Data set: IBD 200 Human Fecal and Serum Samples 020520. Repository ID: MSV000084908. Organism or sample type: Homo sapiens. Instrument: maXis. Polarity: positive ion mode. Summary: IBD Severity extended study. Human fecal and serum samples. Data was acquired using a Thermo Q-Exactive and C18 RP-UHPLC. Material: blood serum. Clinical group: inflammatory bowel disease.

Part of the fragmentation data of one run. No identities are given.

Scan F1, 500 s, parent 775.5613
86.0950;32
89.0581;25
93.0720;28
103.0758;20
107.0840;24
109.1015;27
123.0789;27
133.0853;55
184.0728;999
185.0755;54
385.2747;270
386.2763;105
387.2780;31
390.2754;82
637.5164;27
638.5260;34

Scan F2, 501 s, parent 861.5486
60.0797;45
87.1008;46
133.0870;76
184.0739;999
185.0714;67
216.1367;78
239.1474;47
411.1535;46
605.5843;55
666.4813;190
667.4847;92
725.5559;323
726.5643;99
798.5229;45
802.5429;50
858.6157;74
859.5862;52

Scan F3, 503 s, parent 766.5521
85.1012;42
89.0590;48
97.1010;34
131.0882;42
133.0862;56
146.9807;49
165.0997;36
175.1536;36
184.0721;679
191.1321;55
203.1809;76
282.2735;43
339.2896;109
623.5082;159
624.5054;95
625.5201;999
626.5194;544
627.5184;37
709.4114;40
709.5118;65
710.5204;95
725.5367;42
727.4598;52
762.6027;49
763.5891;40

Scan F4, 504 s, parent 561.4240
107.0858;374
139.0738;307
264.2737;384
433.3059;471
460.7004;328
559.1408;528
559.4254;999

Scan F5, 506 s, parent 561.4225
281.1730;40
283.1907;80
339.2496;45
559.1322;999
559.3643;45
559.5196;33

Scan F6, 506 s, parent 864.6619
124.9991;48
184.0728;999
185.0767;130
262.0584;41
542.4988;60
605.5510;96
606.5414;46
666.4832;151
677.5477;48
725.5563;270
726.5593;116
727.5613;39
802.5308;139
803.5442;58
809.6390;52
810.5072;50
810.6757;50
824.5920;43
862.5663;46

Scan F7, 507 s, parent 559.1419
223.0641;959
268.9941;364
280.2726;335
281.1763;849
301.0575;329
339.2508;445
357.0664;999
557.3815;468
557.4446;329

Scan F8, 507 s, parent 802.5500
86.0957;24
146.9813;28
184.0728;999
185.0757;49
619.4706;88
620.4724;41
743.4644;105
744.4604;40

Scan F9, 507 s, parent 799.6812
86.0954;26
124.9996;27
146.9812;73
184.0729;999
185.0739;39
597.4761;26
619.4700;191
620.4758;68
743.4655;138
744.4726;45
796.5154;26
796.6299;26

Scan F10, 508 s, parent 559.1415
73.0476;831
80.9479;999
123.0834;690
140.0680;601
223.0603;539
239.0852;583
357.0613;867

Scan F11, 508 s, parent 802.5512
86.0955;24
146.9815;113
184.0729;999
185.0760;42
597.4849;27
619.4666;307
620.4755;89
621.4739;28
743.4631;210
744.4669;100
800.6074;24

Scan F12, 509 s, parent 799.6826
86.0962;59
133.0865;23
146.9816;220
184.0731;999
185.0744;59
597.4863;52
598.4902;33
619.4704;587
620.4742;194
621.4839;25
743.4627;472
744.4693;119
745.4711;47
796.6205;21

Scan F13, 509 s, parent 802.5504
86.0968;149
146.9814;384
184.0728;529
313.2719;57
487.2233;30
597.4885;156
598.4910;73
619.4709;999
620.4732;407
621.4783;85
743.4630;734
744.4663;338
745.4701;79
746.4677;20

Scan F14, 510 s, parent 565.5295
81.0707;122
83.0851;284
95.0861;258
97.0630;69
97.1000;232
98.1056;85
107.0858;100
109.1000;221
111.1172;124
121.0996;332
125.0975;82
125.1332;84
135.1171;229
137.1323;161
139.1118;144
143.1043;73
149.1314;205
151.1476;129
163.1481;98
165.1647;113
177.1633;159
181.1560;107
185.1520;79
191.1819;89
195.1733;98
247.2417;543
248.2461;243
265.2513;999
266.2552;177
283.2630;145
339.2511;657
340.2533;191
529.4936;161
530.4938;70
563.3540;86
563.4241;257

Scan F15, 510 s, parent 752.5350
86.0962;134
87.0467;43
87.1013;38
89.0604;51
131.0679;51
133.0876;134
146.9813;999
158.0974;38
179.0997;46
184.0717;638
185.0723;177
191.1260;77
211.1461;39
211.2096;86
217.1190;42
305.2552;40
327.2170;40
364.2657;59
385.2729;276
386.2805;172
387.2770;45
465.2441;122
547.4741;411
548.4736;188
549.4824;67
568.4969;48
569.4564;974
570.4608;373
571.4636;144
572.4011;43
609.5211;71
666.4692;44
693.4460;833
694.4523;410
695.4549;106
726.5724;77

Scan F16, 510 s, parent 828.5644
86.0965;88
89.0578;24
133.0859;51
146.9826;325
184.0729;999
185.0767;56
191.1281;26
305.2154;22
305.9768;44
337.2817;26
406.3258;21
523.3644;26
542.4807;24
623.5068;43
644.4705;50
645.4857;615
646.4880;291
647.4941;82
648.5020;28
649.4433;42
650.5772;37
681.3767;47
766.5771;26
767.4467;43
769.3586;24
769.4759;490
770.4805;197
771.4853;78
773.4293;31
773.5081;47
774.5876;38
775.4540;28
775.5126;20
824.6546;30
825.5511;38
826.5519;63

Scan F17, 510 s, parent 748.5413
86.0975;82
87.0805;30
89.0604;56
91.0533;34
95.0845;43
103.0741;35
105.0711;24
109.0999;41
119.0867;42
123.1158;42
124.9994;40
131.0857;25
146.9841;252
149.1334;25
163.1054;37
184.0730;999
185.0758;54
201.1724;43
224.1042;25
266.1664;27
266.2866;30
279.2661;77
364.2597;51
385.2736;528
386.2757;97
387.2818;42
403.2235;29
407.3077;30
547.4836;65
569.4506;339
570.4565;88
606.5656;25
692.4337;35
693.4432;140
694.4522;124
746.6080;72

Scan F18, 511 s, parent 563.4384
83.0817;28
93.0708;38
95.0846;53
97.1006;43
111.0818;22
111.1166;31
121.0986;50
123.1165;22
135.1161;68
149.1313;59
153.1267;80
163.1488;47
165.0977;23
177.1644;51
181.1605;56
191.1782;34
195.1037;27
229.0597;24
247.1660;112
247.2422;62
248.1659;69
248.2396;23
265.2535;168
266.2599;47
337.2274;28
339.2497;999
340.2556;227
341.2570;34
560.1244;43
561.1195;29
561.4111;66

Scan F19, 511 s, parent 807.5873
125.0002;26
146.9817;61
184.0730;999
185.0753;51
619.4686;24
620.4746;119
621.4766;52
744.4684;79
745.4654;33
803.5381;103
804.5430;65

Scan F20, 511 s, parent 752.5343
86.0956;81
89.0583;62
97.0623;75
103.0750;55
133.0832;61
145.1007;48
146.9826;192
157.1017;58
159.1360;53
184.0740;999
185.0744;70
230.1560;61
279.2741;48
280.2631;49
345.1555;45
364.2652;63
365.2688;46
367.1716;48
385.2737;241
386.2788;185
542.4786;56
547.4708;94
548.5010;62
569.4554;155
570.4669;51
608.5115;43
619.4636;71
620.4973;47
666.4755;106
667.4863;81
693.4509;120
694.4509;51
695.5108;65
696.5139;91
725.5300;65
752.5236;252

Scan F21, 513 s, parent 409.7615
86.0965;115
124.9986;65
162.9488;41
165.0912;50
181.0247;66
184.0727;474
195.0976;53
251.0961;44
252.1604;50
262.2575;105
263.2540;58
264.2682;246
265.2658;67
313.2190;40
341.1770;999
342.1801;246
343.1912;60
345.1675;48
359.2005;44
361.3194;41
371.2603;84
407.2047;40
407.3300;66

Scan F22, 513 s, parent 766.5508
81.0696;37
86.0966;48
89.0593;103
95.0866;35
97.0993;43
131.0842;52
133.0847;68
146.9849;41
177.1115;54
184.0734;999
185.0761;151
186.0829;45
191.1289;51
313.2666;35
339.2882;39
480.3329;36
522.2568;44
542.4893;139
543.5054;53
619.4728;67
620.4753;48
623.5074;88
624.5059;64
625.5190;727
626.5209;243
627.5287;125
666.4870;169
667.4838;108
695.5122;37
725.5519;170
726.5588;81
743.4685;52
744.4736;70
762.6012;37
763.5153;39
764.6056;42

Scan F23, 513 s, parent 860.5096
104.1090;50
133.0869;43
146.9780;50
147.1042;37
184.0733;673
185.0767;53
262.0599;44
524.3070;45
542.4876;52
543.4899;35
619.4706;181
620.4770;44
666.4846;110
667.4803;68
725.5749;142
726.5685;58
743.4666;316
744.4651;107
802.5364;999
803.5404;454
804.5402;121
805.5770;46
856.5907;49
858.5999;53

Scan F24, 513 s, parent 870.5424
133.0836;54
146.9827;57
177.1174;85
184.0731;374
191.1325;59
275.9706;64
478.3306;117
524.3192;63
606.5820;53
619.4670;177
620.4761;68
725.5638;76
726.5685;60
743.4633;321
744.4716;98
745.4726;93
802.5372;999
803.5421;705
804.5494;152
809.6498;87
810.6728;73
867.6065;72

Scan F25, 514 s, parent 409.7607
86.0979;66
124.9991;72
146.0696;31
163.0151;87
163.0707;51
184.0719;349
262.2521;50
264.2704;149
295.1904;40
332.2160;27
341.1782;999
342.1823;114
353.2786;26
359.1913;57
361.3478;33
371.2669;44
407.2835;32
407.3306;43

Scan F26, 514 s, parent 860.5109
133.0846;76
146.9877;35
177.1116;47
184.0249;33
184.0738;718
185.0761;49
478.3343;61
597.4913;31
599.4833;35
605.5499;56
619.4752;167
620.4719;40
725.5596;50
726.5635;38
743.4688;316
744.4730;143
745.2806;40
802.5370;999
802.8674;30
803.5391;370
804.5402;87
804.5990;34

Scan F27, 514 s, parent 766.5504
93.0687;28
133.0832;57
146.9805;50
147.1012;40
184.0737;999
185.0730;29
203.1774;24
252.1694;26
253.1574;33
407.2570;24
542.4957;112
543.4946;41
563.5377;39
619.4738;97
620.4757;23
621.4931;36
623.5031;64
624.5042;37
625.5195;581
626.5304;176
627.5271;73
666.4796;105
709.5109;59
725.5521;69
726.5682;25
743.4578;89
745.4806;42
762.5943;29

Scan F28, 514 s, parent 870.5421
103.0736;51
133.0878;50
184.0729;360
478.3363;39
524.3084;48
547.3405;50
607.5490;42
619.4690;221
620.4796;100
743.4605;211
744.4636;63
745.4717;44
802.4291;46
802.5372;999
803.5385;257
804.5369;78
805.5295;50
809.6486;80
810.6349;55
811.5931;62
867.5105;45
868.5036;52
870.5489;40

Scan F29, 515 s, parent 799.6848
86.0969;149
146.9814;313
184.0729;619
185.0749;40
313.2712;21
441.2417;24
478.3276;24
487.2266;32
524.3140;21
597.4887;132
598.4903;55
619.4700;999
620.4741;310
621.4739;61
743.4624;901
744.4670;297
745.4688;64

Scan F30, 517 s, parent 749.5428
86.0964;46
89.0601;42
90.9769;53
117.0721;29
121.1001;47
133.0860;29
146.9826;73
177.1132;57
184.0725;999
246.1517;43
252.1992;31
266.2773;29
269.1841;39
279.2741;60
292.1388;31
364.2633;133
379.7391;27
385.2737;491
386.2771;149
387.2816;40
387.9910;29
417.2494;30
476.2862;32
478.3344;28
568.5201;46
607.5256;45
608.5016;32
619.4708;41
692.5005;103
725.5680;43
743.4678;46
746.6104;45
747.5855;28

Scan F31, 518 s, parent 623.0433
289.9403;81
331.9552;55
333.9494;40
351.9607;89
393.9718;163
395.9655;61
411.9873;50
413.9788;106
415.9719;143
455.9896;205
456.9956;43
457.9825;81
475.9957;238
477.9913;347
540.0052;999
541.0104;106
558.0161;345

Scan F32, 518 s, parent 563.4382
247.1678;97
265.2769;51
283.1854;113
310.1275;51
339.2497;999
340.2552;174
341.1765;137
342.1868;66
560.1238;92
561.1277;115
561.4036;70

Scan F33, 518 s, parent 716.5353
81.0721;73
85.0973;48
117.0897;51
133.0845;118
184.0722;538
247.1955;63
263.2403;80
306.2776;68
307.2874;67
513.3397;52
575.5038;999
576.5075;461
577.5128;71

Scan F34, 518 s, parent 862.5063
86.0955;49
133.0832;37
146.9833;27
147.1016;34
184.0727;628
185.0787;88
512.2045;41
597.4966;34
605.5604;38
619.4671;165
666.5129;39
702.4680;33
725.5711;34
743.3965;38
743.4614;350
744.4659;143
746.4751;28
801.5552;33
802.5371;999
803.5379;636
804.5466;82
809.6655;28
818.5151;42
859.5859;28
860.4898;137
860.5877;114
862.5055;55

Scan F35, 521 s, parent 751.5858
79.0539;21
86.0965;31
89.0586;30
93.0696;30
124.9996;21
133.0868;82
146.9816;111
177.1144;20
184.0730;999
185.0781;81
217.1268;25
364.2599;32
385.2731;204
386.2743;67
508.3027;23
547.4739;22
568.5120;151
569.4481;25
569.5107;57
609.5262;30
666.4850;28
692.4963;138
693.5001;73
725.5516;39
743.4611;27
744.4595;25
749.5706;31

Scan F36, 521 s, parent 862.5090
86.0979;34
146.9772;41
184.0725;999
258.8305;42
262.0535;52
478.3241;33
597.4741;52
608.2617;33
619.4716;226
620.4681;93
666.4931;53
725.5602;84
743.4608;292
744.4562;151
745.4591;38
802.5361;975
803.5399;478
804.5484;204
805.5620;49
843.5901;35
858.6924;35
859.6035;41
860.4924;192
860.6066;71

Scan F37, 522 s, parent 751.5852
86.0969;37
146.9828;47
184.0730;999
185.0779;36
364.2650;36
385.2760;134
386.2770;70
568.5087;121
569.4554;22
569.5123;40
570.5138;26
607.5086;27
609.5155;32
692.4979;119
693.4307;22
693.4948;32
694.5049;24
725.5640;26

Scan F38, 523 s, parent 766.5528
86.0966;34
89.0616;32
117.0704;23
164.0071;25
184.0733;999
201.1631;23
339.2873;27
341.3097;82
342.3114;34
480.2712;24
543.5001;22
600.5095;22
619.4697;35
623.5170;47
625.5225;484
626.5204;178
627.5258;77
666.4775;34
709.5166;26
725.5524;25
762.5966;27
763.6008;40

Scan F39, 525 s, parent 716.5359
81.0695;23
89.0602;45
95.0844;38
109.1003;26
133.0860;41
135.1182;24
184.0723;224
239.2354;57
263.2387;49
301.1666;25
306.2697;24
313.2693;27
575.5045;999
576.5067;514
577.5103;114

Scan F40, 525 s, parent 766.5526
85.0659;22
86.0953;25
89.0598;25
95.0870;28
105.0684;34
184.0734;999
185.0760;107
203.1841;21
204.1788;28
328.2612;27
339.2918;40
341.3025;161
342.3088;40
359.2616;34
395.3143;22
542.4828;26
543.5006;28
544.5228;21
619.4714;42
620.4624;26
621.4918;22
623.5063;63
624.3689;22
625.5186;683
626.4476;26
626.5217;349
627.5281;64
666.4863;51
667.4995;26
725.5735;23
751.5645;28
762.6024;25
763.6106;37
764.6003;26
